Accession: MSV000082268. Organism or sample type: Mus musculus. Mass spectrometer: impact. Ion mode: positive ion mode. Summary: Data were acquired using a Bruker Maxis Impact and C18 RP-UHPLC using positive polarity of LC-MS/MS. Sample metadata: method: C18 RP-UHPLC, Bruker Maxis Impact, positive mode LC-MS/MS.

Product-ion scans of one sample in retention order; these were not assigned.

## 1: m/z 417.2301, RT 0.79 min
70.066,3
84.045,5
84.082,3
119.048,10
128.079,4
129.102,26
136.076,100
137.080,8
146.092,3
147.045,10
169.133,17
181.099,7
197.129,8
202.088,3
211.118,3
239.149,7
240.135,9
286.178,7

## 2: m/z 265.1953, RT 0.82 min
70.066,34
84.082,48
86.097,39
110.072,14
112.086,31
113.070,9
115.087,12
127.089,11
130.087,16
138.066,14
143.083,12
147.113,9
183.149,18
185.104,31
194.117,13
225.173,28
253.167,100
254.167,12

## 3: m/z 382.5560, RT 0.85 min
84.082,31
86.098,10
87.057,6
129.102,100
130.103,7
139.089,7
144.103,27
161.127,13
171.113,7
186.125,15
213.126,7
214.118,8
226.080,6
240.136,17
244.094,8
248.161,21
339.202,6
357.181,6

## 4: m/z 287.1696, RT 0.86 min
82.067,6
84.045,16
84.082,63
85.083,8
111.093,7
127.087,8
129.103,100
130.105,8
136.041,8
144.103,44
145.107,7
153.100,7
161.129,12
171.113,8
186.126,13
198.127,8
240.134,19
248.163,14

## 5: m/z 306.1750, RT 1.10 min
84.046,14
84.082,17
86.097,16
101.108,4
102.056,15
129.103,100
130.088,5
130.107,13
136.037,5
139.086,8
168.106,6
169.100,7
181.099,5
186.124,13
195.113,6
198.127,7
205.099,5
240.134,10

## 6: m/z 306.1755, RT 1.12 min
84.045,8
84.081,39
86.097,7
102.056,9
129.102,100
130.107,7
132.101,7
136.074,5
141.102,6
168.104,8
169.097,8
186.124,12
195.113,7
210.163,5
222.126,6
240.136,20
286.138,5
297.156,6

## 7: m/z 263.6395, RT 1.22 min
83.061,7
84.081,11
85.084,6
86.096,9
93.045,10
110.071,100
111.075,7
129.103,6
136.932,6
138.074,6
156.076,12

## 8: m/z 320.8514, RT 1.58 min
84.045,8
84.082,27
86.097,14
102.053,9
129.102,100
136.038,8
138.131,7
144.101,51
152.142,7
153.102,9
157.107,6
161.128,11
168.103,6
181.098,11
195.112,6
197.128,6
240.135,17
248.161,32

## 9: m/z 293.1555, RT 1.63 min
83.060,4
84.044,5
84.081,26
91.055,28
92.058,4
118.065,6
119.050,35
120.054,3
120.080,16
128.082,4
129.102,50
136.075,100
137.076,8
139.086,4
147.045,18
148.047,3
239.153,6
240.135,4

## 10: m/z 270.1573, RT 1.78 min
84.082,26
86.094,4
103.055,23
115.050,5
120.081,100
121.083,7
129.102,57
130.086,18
131.092,3
139.087,6
147.112,12
152.143,5
157.062,10
157.134,4
184.110,5
209.091,9
218.150,12
226.121,9

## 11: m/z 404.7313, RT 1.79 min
84.083,12
103.053,8
120.081,100
129.103,56
130.105,5
147.115,5
218.150,23
226.118,10
331.165,6
331.236,10

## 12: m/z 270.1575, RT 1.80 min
84.082,38
86.099,4
93.071,2
103.055,30
104.058,5
115.051,3
120.081,100
121.084,13
129.102,50
130.087,11
139.087,3
147.112,15
157.060,6
184.105,2
209.091,7
218.149,5
224.172,3
226.120,8

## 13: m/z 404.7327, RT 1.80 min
84.082,5
103.056,5
120.081,100
121.083,10
129.103,54
130.088,8
130.109,5
147.110,11
207.112,7
209.094,8
218.149,5
219.147,6
226.114,7
227.125,5
244.132,9
313.149,5
331.160,6
402.204,5

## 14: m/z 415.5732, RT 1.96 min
72.081,7
84.082,13
127.087,5
129.103,100
130.089,8
130.108,9
147.113,12
157.095,5
201.085,7
216.134,11
226.157,6
227.144,5
228.174,7
240.135,6
244.167,32
245.173,5
297.195,6
315.203,14

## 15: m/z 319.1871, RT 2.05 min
72.086,5
84.083,5
86.098,5
95.061,5
112.088,10
115.086,16
129.103,6
136.077,7
171.099,100
172.102,9
175.121,9
185.103,8
227.111,11
245.129,5
262.151,17

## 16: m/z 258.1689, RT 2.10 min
70.067,5
86.097,24
98.025,8
98.048,4
110.025,11
112.089,6
113.108,16
114.109,7
115.088,7
116.072,13
130.099,10
138.091,5
140.107,4
141.101,21
156.113,10
158.091,18
175.119,100
176.122,7

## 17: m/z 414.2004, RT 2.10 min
84.082,18
110.071,18
129.064,7
129.102,100
130.085,8
156.077,54
171.077,9
187.109,17
201.084,8
215.103,9
216.132,15
217.079,8
226.082,11
226.151,8
244.164,26
245.168,9
269.156,9
315.199,9

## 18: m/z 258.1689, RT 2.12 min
70.067,12
85.041,7
86.097,36
98.024,10
110.024,31
112.088,7
113.107,35
116.071,25
124.039,11
130.099,15
141.103,42
155.118,5
156.113,10
158.093,26
166.088,7
175.119,100
185.105,8
229.153,7

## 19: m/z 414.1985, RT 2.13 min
102.054,11
110.072,47
129.066,16
129.102,65
156.077,100
157.080,11
171.077,29
187.107,51
189.087,14
215.103,18
216.130,8
217.082,19
226.082,13
229.117,19
244.092,15
244.166,17
269.161,15
343.159,9

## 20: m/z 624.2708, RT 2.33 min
136.076,17
157.097,3
159.077,2
177.087,5
185.092,7
274.140,27
275.143,4
393.972,2
437.203,2
475.994,2
477.990,4
540.006,11
558.017,4
622.029,100

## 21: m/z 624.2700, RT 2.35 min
70.066,3
136.076,47
137.079,4
157.097,10
159.076,5
177.087,12
185.092,19
187.071,6
256.129,3
274.140,75
275.143,10
350.134,4
437.204,6
475.994,2
477.989,4
540.006,11
558.017,4
622.029,100

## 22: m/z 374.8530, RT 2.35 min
70.066,38
84.082,100
112.088,20
126.056,23
129.103,66
136.075,18
175.119,36
189.087,43
199.071,23
213.123,20
217.082,29
240.134,35
251.113,18
269.122,18
321.155,46
338.184,20
356.149,37
373.172,55

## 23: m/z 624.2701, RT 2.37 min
70.067,5
136.076,65
137.079,6
157.097,13
159.076,8
177.087,17
185.092,26
187.071,8
256.129,5
261.123,3
274.140,96
275.143,13
350.135,5
437.203,7
477.990,4
540.006,10
558.016,4
622.029,100

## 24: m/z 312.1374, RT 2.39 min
70.066,12
84.080,3
88.040,3
90.056,4
91.055,3
99.056,4
114.053,3
119.050,6
124.039,8
129.100,2
136.075,100
137.079,12
139.086,4
141.065,3
157.099,3
159.076,20
287.104,3

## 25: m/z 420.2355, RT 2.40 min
70.067,10
84.045,12
84.082,12
91.054,8
119.049,10
129.102,96
130.050,39
130.106,8
136.075,100
137.079,11
141.103,15
147.076,18
169.097,28
200.138,17
207.113,12
239.149,7
240.134,30
339.202,7

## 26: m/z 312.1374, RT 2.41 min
70.068,7
99.056,11
102.091,17
119.051,5
123.115,9
129.103,16
136.075,100
137.078,8
141.069,4
157.097,10
159.077,23
185.090,6

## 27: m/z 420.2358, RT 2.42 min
70.066,10
84.045,13
84.081,19
91.055,6
110.072,6
129.102,100
130.049,36
130.104,7
136.076,84
137.079,8
141.102,11
143.118,6
147.077,16
169.097,20
200.139,10
207.113,12
239.150,7
240.134,28

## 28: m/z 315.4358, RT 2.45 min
70.067,10
72.082,9
84.082,28
86.097,4
104.052,4
110.096,4
129.102,100
130.104,6
144.102,30
155.117,4
157.097,4
161.129,18
183.149,4
195.114,5
216.134,10
240.134,5
256.166,4
258.181,24

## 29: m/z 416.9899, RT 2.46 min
70.066,7
72.081,6
84.047,5
84.082,17
110.072,15
129.102,100
130.104,7
144.102,14
161.128,18
183.149,6
201.087,6
216.134,15
228.170,5
231.124,17
258.181,34
297.190,5
315.206,5
329.217,6

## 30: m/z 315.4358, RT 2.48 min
70.067,6
72.082,7
84.045,4
84.081,24
129.102,100
130.106,7
144.102,32
155.118,3
157.097,4
161.129,18
183.149,3
195.113,4
210.160,3
216.133,11
240.135,4
256.165,4
258.181,21
297.189,7

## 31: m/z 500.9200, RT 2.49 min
110.071,99
129.103,25
175.119,15
178.133,21
187.108,16
189.087,18
223.155,100
239.150,15
240.132,23
251.150,48
321.155,29
326.158,21
361.199,39
376.191,23
391.196,15
411.728,22
412.228,15
488.245,50

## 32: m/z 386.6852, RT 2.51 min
70.066,7
115.087,5
119.049,8
123.044,8
136.075,76
137.079,7
147.044,6
157.097,9
165.054,19
182.081,9
185.095,9
209.103,12
227.114,100
228.117,12
244.140,62
245.143,7
379.209,30
380.213,6

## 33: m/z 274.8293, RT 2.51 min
84.082,31
86.097,4
91.055,3
103.055,29
104.057,3
115.051,4
120.081,100
121.083,10
129.102,54
144.101,25
157.061,6
161.129,10
184.107,3
209.091,5
224.177,3
226.118,5
232.166,8
244.129,3

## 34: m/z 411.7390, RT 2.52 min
84.082,10
86.096,6
103.055,6
120.081,100
121.085,7
129.103,66
136.075,11
143.118,6
144.099,5
161.127,9
209.092,5
211.119,8
226.118,9
227.118,10
232.165,12
244.135,12
331.159,5
357.219,6

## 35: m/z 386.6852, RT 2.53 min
70.067,9
115.087,6
119.049,10
123.044,9
136.076,80
137.078,7
147.044,5
157.098,9
165.055,18
182.081,8
185.095,12
209.103,14
227.114,100
228.117,11
244.140,57
245.144,6
379.209,26
380.212,5

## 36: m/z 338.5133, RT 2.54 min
70.066,21
84.081,15
96.082,7
110.071,100
120.080,21
129.103,25
130.087,17
147.111,21
161.102,7
195.113,8
226.157,7
231.126,7
240.119,6
244.166,50
245.169,6
248.150,6
249.132,13
266.163,9

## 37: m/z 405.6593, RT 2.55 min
84.082,9
91.055,8
119.050,19
120.083,6
129.102,27
136.075,100
137.079,13
147.042,9
147.075,13
171.115,7
181.094,7
227.103,8
239.150,6
240.134,7
244.126,27
271.111,17
280.118,8
367.137,7

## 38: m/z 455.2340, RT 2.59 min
70.066,19
84.081,29
86.097,55
129.102,100
131.118,21
175.118,19
185.092,19
189.087,33
217.081,29
222.124,19
239.150,48
240.135,58
321.156,54
326.157,29
338.181,23
369.177,23
373.173,36
391.193,60

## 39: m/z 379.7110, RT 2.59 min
84.081,21
86.097,66
102.056,23
116.070,18
129.102,24
136.040,18
136.077,42
139.049,18
157.060,30
158.091,32
173.127,54
175.118,100
181.061,21
200.136,32
216.098,16
244.093,19
271.177,38
288.203,76

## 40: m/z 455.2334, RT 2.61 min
70.066,25
84.081,45
86.097,67
129.102,100
131.118,24
157.096,20
175.119,28
189.086,28
217.081,34
222.125,19
239.150,40
240.133,46
251.114,19
321.155,39
326.160,19
338.182,19
373.172,30
391.192,43

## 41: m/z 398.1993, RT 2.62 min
70.066,16
84.081,30
110.071,100
123.044,10
129.102,69
136.075,55
155.091,9
165.054,16
182.082,10
217.131,13
226.154,16
240.128,18
266.161,19
288.150,11
310.174,12
341.182,12
347.688,11
377.194,15

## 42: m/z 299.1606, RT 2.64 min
70.066,4
84.045,3
98.060,2
103.054,16
112.087,7
115.087,3
120.081,100
121.084,9
140.082,4
157.108,8
166.086,5
185.104,5
228.101,5
245.128,5
270.123,2
286.151,4
287.150,24
288.153,4

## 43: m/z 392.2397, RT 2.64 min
84.045,24
84.082,21
86.097,25
128.081,19
129.066,38
129.102,100
132.102,34
138.128,18
146.093,18
169.133,47
197.130,24
211.120,39
239.114,34
240.100,19
240.133,45
268.169,42
351.167,22
367.209,18

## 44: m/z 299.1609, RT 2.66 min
70.066,6
84.045,4
98.060,3
103.055,18
112.087,8
115.087,3
120.081,100
121.084,9
140.082,3
157.108,6
166.086,4
185.103,4
228.102,4
245.128,4
286.150,2
287.150,17
288.153,3

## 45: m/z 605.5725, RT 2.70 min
84.082,8
110.071,7
129.102,100
130.105,7
136.076,11
157.097,10
165.055,6
182.081,5
216.134,19
217.134,6
226.154,35
227.156,5
231.124,5
266.160,7
297.192,5
310.175,8
407.230,11
605.575,6

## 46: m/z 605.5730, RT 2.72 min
84.082,8
110.072,4
129.102,100
130.105,9
136.075,8
157.097,8
182.081,6
216.134,17
217.134,7
226.155,34
231.122,5
266.161,5
297.192,5
310.176,8
315.201,5
407.229,11
471.294,5
605.572,8

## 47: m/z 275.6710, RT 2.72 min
70.067,5
72.082,9
86.097,5
91.055,17
108.045,5
112.087,24
115.087,9
119.050,14
136.076,100
137.078,11
140.082,6
143.081,7
180.102,11
185.103,24
197.127,9
233.129,5
239.150,64
240.153,8

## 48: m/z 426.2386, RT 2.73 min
70.066,20
84.046,45
86.097,32
110.071,68
115.087,26
129.102,50
130.052,24
136.039,28
136.076,22
146.060,29
159.092,22
188.070,47
231.124,100
246.164,29
251.156,31
271.187,22
365.229,24
382.256,22

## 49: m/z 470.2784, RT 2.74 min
70.066,20
84.045,28
86.097,25
110.072,68
115.086,27
129.102,20
132.102,25
155.093,20
226.119,28
231.124,100
246.163,27
251.155,31
254.161,19
271.188,20
365.228,23
382.256,19
422.263,19
431.929,20

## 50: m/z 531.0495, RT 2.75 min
110.072,77
115.087,44
136.039,41
148.060,57
185.055,49
203.066,50
226.118,73
228.050,55
231.124,100
245.076,41
251.155,47
262.103,52
355.161,53
422.264,46
431.930,49
488.801,41
491.321,44
519.315,91

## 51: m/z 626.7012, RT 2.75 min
110.071,43
129.103,43
132.101,28
226.118,83
231.124,45
231.171,33
355.163,52
365.229,26
488.801,38
506.964,35
519.312,73
549.647,65
549.981,83
550.315,48
583.003,27
590.349,34
623.032,94
624.031,100

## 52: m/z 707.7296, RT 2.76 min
226.119,45
228.050,30
245.077,45
262.103,87
355.161,61
375.188,30
519.315,49
549.645,63
549.980,65
550.315,35
582.669,44
583.004,41
646.887,100
647.390,84
647.892,41
658.708,34
659.044,29
707.730,46

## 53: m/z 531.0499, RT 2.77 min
86.097,36
102.055,39
110.071,72
115.087,37
136.039,38
148.061,48
185.055,45
203.066,40
226.118,64
228.050,50
231.124,100
245.077,38
251.156,40
262.103,40
355.161,50
488.802,38
491.320,46
519.314,84

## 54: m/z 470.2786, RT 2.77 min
70.067,17
84.046,26
86.097,23
102.055,22
110.072,80
115.086,24
129.102,24
132.103,23
183.149,22
226.119,28
231.123,100
246.163,30
251.155,29
254.160,23
266.125,21
365.230,25
382.257,22
422.264,23

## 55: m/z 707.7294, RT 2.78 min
226.118,43
228.049,33
228.133,27
245.077,53
262.102,90
355.161,61
519.314,43
549.645,57
549.980,61
550.316,33
582.670,45
583.003,38
632.890,29
646.887,100
647.389,67
647.892,30
658.709,28
707.730,34

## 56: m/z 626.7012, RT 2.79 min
102.055,13
110.070,19
129.101,15
226.120,26
231.123,14
231.170,12
355.161,25
382.258,11
491.322,12
519.314,30
520.312,10
541.002,14
549.647,25
549.980,23
550.313,25
623.031,94
624.034,100
625.031,10

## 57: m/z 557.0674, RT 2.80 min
70.067,8
84.081,20
86.097,8
110.072,19
120.080,14
129.102,100
136.076,36
173.128,31
201.123,8
244.165,26
245.113,62
249.097,8
256.144,17
266.125,12
283.144,11
284.139,23
355.198,12
397.224,7

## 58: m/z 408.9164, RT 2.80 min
70.067,12
84.082,38
110.071,20
120.081,29
129.102,100
130.105,8
136.076,12
173.092,11
198.124,8
201.086,9
216.134,8
226.155,23
231.124,21
240.135,8
266.161,12
272.162,9
310.176,13
407.225,8

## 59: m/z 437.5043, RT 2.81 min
86.097,12
112.087,6
115.087,7
156.113,5
158.093,6
175.119,26
185.104,10
253.166,41
254.169,6
263.139,6
270.193,9
271.178,9
288.203,100
289.206,16
305.161,34
306.163,6
322.187,9
435.271,74

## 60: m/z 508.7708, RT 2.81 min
72.081,6
84.082,20
104.054,6
110.070,11
120.081,8
129.102,100
136.075,16
155.092,6
182.082,6
201.088,9
213.126,6
216.134,5
217.133,12
226.155,33
231.123,13
266.160,10
310.175,13
407.228,16
